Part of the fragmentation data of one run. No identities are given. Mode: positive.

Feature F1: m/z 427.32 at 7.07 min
# mass/charge  int
81.070  0.976
95.086  0.778
107.086  0.685
109.102  0.566
121.102  1.000
133.101  0.617
135.117  0.617
147.117  0.523
149.133  0.527
161.133  0.599
163.148  0.555
175.148  0.581
189.164  0.393
201.164  0.434

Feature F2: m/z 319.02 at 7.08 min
# mass/charge  int
118.042  0.038
135.044  0.024
153.994  0.021
155.001  0.028
182.996  0.073
192.980  0.100
210.991  1.000
211.994  0.044
224.970  0.053
229.001  0.074
234.007  0.121

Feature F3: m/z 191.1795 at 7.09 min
# mass/charge  int
55.055  0.103
69.071  0.368
81.071  0.203
83.086  0.227
93.070  0.326
95.086  0.745
97.102  0.151
107.086  0.569
109.102  0.556
121.102  1.000
123.117  0.078
135.117  0.872
149.133  0.250
191.180  0.877

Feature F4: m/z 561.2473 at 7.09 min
# mass/charge  int
284.101  0.022
285.110  0.094
299.126  1.000
300.129  0.069
561.250  0.067

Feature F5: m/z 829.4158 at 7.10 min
# mass/charge  int
133.101  0.022
181.086  0.048
191.070  0.028
203.107  0.032
209.081  0.166
221.081  0.042
223.096  0.150
227.107  0.030
237.112  0.021
245.117  0.024
277.143  1.000
278.147  0.075

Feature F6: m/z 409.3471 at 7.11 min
# mass/charge  int
81.070  0.530
85.065  0.441
95.086  1.000
107.086  0.723
109.101  0.754
119.086  0.432
121.101  0.689
123.117  0.446
133.101  0.480
135.117  0.620
147.117  0.464
149.133  0.667
161.132  0.488
203.180  0.432

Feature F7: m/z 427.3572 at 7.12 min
# mass/charge  int
81.070  0.685
85.065  0.482
95.086  1.000
107.086  0.473
109.101  0.719
119.086  0.368
121.101  0.609
133.101  0.481
135.117  0.541
147.117  0.428
149.133  0.459
161.132  0.403
175.148  0.391
203.180  0.379

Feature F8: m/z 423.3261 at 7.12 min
# mass/charge  int
81.070  0.263
95.086  0.502
107.086  0.362
109.102  0.470
119.086  0.466
121.101  0.377
133.101  0.319
135.117  0.363
147.117  0.302
159.117  0.263
161.133  0.262
173.133  0.250
201.128  0.313
203.143  1.000

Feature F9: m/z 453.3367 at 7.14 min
# mass/charge  int
81.071  1.000
95.086  0.768
107.086  0.737
109.102  0.715
121.102  0.695
133.101  0.703
135.117  0.527
159.117  0.507
173.133  0.458
175.148  0.625
187.149  0.472
189.164  0.546
201.164  0.525
323.237  0.481

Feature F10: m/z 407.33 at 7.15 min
# mass/charge  int
85.065  0.467
95.086  0.611
109.102  0.452
121.101  0.540
133.101  0.479
135.117  0.434
145.101  0.520
159.117  0.552
161.133  0.546
173.133  0.513
187.148  1.000
201.164  0.608
215.180  0.538
407.330  0.437

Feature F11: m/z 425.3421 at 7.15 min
# mass/charge  int
85.066  0.704
95.086  1.000
107.086  0.682
121.102  0.859
133.102  0.825
135.117  0.701
145.102  0.606
147.117  0.778
149.133  0.597
161.133  0.783
173.133  0.596
175.149  0.723
201.165  0.619
215.180  0.608

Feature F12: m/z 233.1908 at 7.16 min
# mass/charge  int
95.086  0.144
107.086  0.160
109.102  0.099
119.086  0.320
121.102  0.155
133.102  0.105
145.102  0.168
149.133  0.129
159.117  0.382
173.133  0.164
175.149  0.309
215.180  1.000
216.183  0.104
233.191  0.299

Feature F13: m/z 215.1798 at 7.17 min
# mass/charge  int
81.071  0.054
93.071  0.064
95.086  0.095
105.070  0.060
107.086  0.124
109.102  0.070
119.086  0.280
121.102  0.143
131.086  0.061
133.101  0.083
145.101  0.186
159.117  0.301
173.133  0.140
215.180  1.000

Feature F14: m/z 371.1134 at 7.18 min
# mass/charge  int
131.050  0.289
167.071  0.215
191.071  0.169
192.079  0.200
247.076  0.223
251.070  0.142
265.086  0.193
278.057  0.129
293.081  0.379
306.052  0.153
307.061  1.000
308.067  0.203
321.076  0.382
339.087  0.292

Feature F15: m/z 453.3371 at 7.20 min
# mass/charge  int
63.997  0.311
81.070  0.327
95.086  0.590
107.086  0.394
109.102  0.408
119.086  0.536
121.102  0.402
135.117  0.566
147.117  0.324
149.133  0.330
175.148  0.818
189.164  1.000
203.143  0.614
407.331  0.321

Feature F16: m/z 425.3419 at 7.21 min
# mass/charge  int
81.071  0.540
95.086  1.000
107.086  0.746
109.102  0.623
119.086  0.438
121.102  0.701
123.117  0.405
133.102  0.637
135.117  0.700
147.117  0.510
149.133  0.490
159.117  0.446
161.133  0.477
175.148  0.414

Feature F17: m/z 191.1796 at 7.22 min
# mass/charge  int
55.055  0.100
69.071  0.345
81.070  0.181
83.086  0.212
93.070  0.294
95.086  0.778
97.102  0.144
107.086  0.567
109.102  0.544
121.101  1.000
123.117  0.085
135.117  0.840
149.132  0.233
191.180  0.997

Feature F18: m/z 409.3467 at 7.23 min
# mass/charge  int
69.071  0.317
81.070  0.546
95.086  1.000
107.086  0.577
109.102  0.673
119.086  0.434
121.101  0.592
123.117  0.371
133.101  0.330
135.117  0.497
147.117  0.360
149.133  0.357
161.132  0.365
173.133  0.315

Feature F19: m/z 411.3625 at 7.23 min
# mass/charge  int
81.070  0.337
95.086  0.693
107.086  0.397
109.102  0.445
119.086  0.336
121.101  0.463
133.101  0.351
135.117  0.561
147.117  0.356
175.148  0.295
177.164  0.297
189.164  1.000
203.179  0.521
411.363  0.488

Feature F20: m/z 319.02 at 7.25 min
# mass/charge  int
64.039  0.056
118.042  0.031
135.044  0.028
155.000  0.029
180.980  0.022
182.995  0.071
192.979  0.104
210.990  1.000
211.993  0.054
224.969  0.057
229.001  0.064
234.006  0.111

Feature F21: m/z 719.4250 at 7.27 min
# mass/charge  int
94.027  0.013
163.048  0.010
370.200  0.081
371.203  0.009
441.236  0.174
442.239  0.019
663.367  0.005
719.425  1.000

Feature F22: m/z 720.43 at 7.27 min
# mass/charge  int
63.958  0.016
63.962  0.024
94.027  0.041
159.077  0.010
163.048  0.024
301.179  0.013
344.220  0.011
370.199  0.135
371.203  0.043
441.237  0.333
442.240  0.105
720.429  1.000

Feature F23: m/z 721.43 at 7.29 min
# mass/charge  int
94.027  0.049
163.049  0.025
301.176  0.014
370.199  0.122
371.203  0.143
372.207  0.030
441.236  0.236
442.240  0.383
443.242  0.066
721.421  1.000

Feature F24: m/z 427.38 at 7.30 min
# mass/charge  int
69.071  0.374
81.071  0.724
95.086  1.000
96.090  0.307
107.086  0.344
109.102  0.537
121.102  0.357
123.117  0.343
133.102  0.256
135.117  0.301
137.133  0.490
138.136  0.245
147.117  0.221
191.180  0.223

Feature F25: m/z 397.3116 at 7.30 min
# mass/charge  int
81.071  1.000
95.086  0.398
107.086  0.476
109.102  0.346
121.102  0.335
133.102  0.302
147.117  0.192
149.133  0.202
159.117  0.198
161.133  0.291
175.149  0.355
201.164  0.228
267.211  0.267
285.222  0.555

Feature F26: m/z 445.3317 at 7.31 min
# mass/charge  int
57.071  0.157
64.078  0.107
69.071  1.000
81.070  0.132
83.086  0.280
93.070  0.085
95.086  0.089
107.086  0.096
109.102  0.065
133.101  0.136
145.101  0.115
147.117  0.065
149.132  0.072
239.180  0.066

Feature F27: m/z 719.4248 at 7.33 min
# mass/charge  int
89.061  0.037
94.027  0.007
121.103  0.005
133.086  0.007
211.866  0.006
291.118  0.006
301.376  0.005
370.199  0.091
371.208  0.007
441.238  0.189
441.294  0.011
442.239  0.026
471.143  0.006
719.425  1.000

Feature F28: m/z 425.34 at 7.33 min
# mass/charge  int
69.071  0.231
81.071  0.649
95.086  1.000
107.086  0.394
109.102  0.598
121.102  0.425
123.117  0.370
133.102  0.256
135.117  0.357
137.133  0.535
147.117  0.267
149.133  0.236
161.133  0.301
191.180  0.371

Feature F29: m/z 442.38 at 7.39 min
# mass/charge  int
81.071  0.576
95.087  1.000
107.087  0.588
109.102  0.829
119.087  0.272
121.102  0.643
133.102  0.360
135.118  0.460
147.118  0.342
149.134  0.371
161.134  0.303
175.149  0.273
177.165  0.467
189.165  0.303

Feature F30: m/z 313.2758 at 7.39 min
# mass/charge  int
55.055  0.110
57.035  0.271
57.071  1.000
67.055  0.141
69.071  0.168
71.087  0.750
81.071  0.241
83.087  0.229
85.102  0.432
95.087  0.381
97.102  0.106
109.102  0.190
123.118  0.066
313.277  0.100

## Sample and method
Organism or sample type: Euphorbiaceae
Instrument: Q-Exactive Plus
Preparation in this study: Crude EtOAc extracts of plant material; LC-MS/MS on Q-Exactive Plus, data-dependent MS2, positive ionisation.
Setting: New Caledonia
Material: plant crude extract
Method: Q-Exactive Plus, ddMS2, positive mode
Extract: ethyl acetate
Dataset: New Caledonian Euphorbiaceae part2
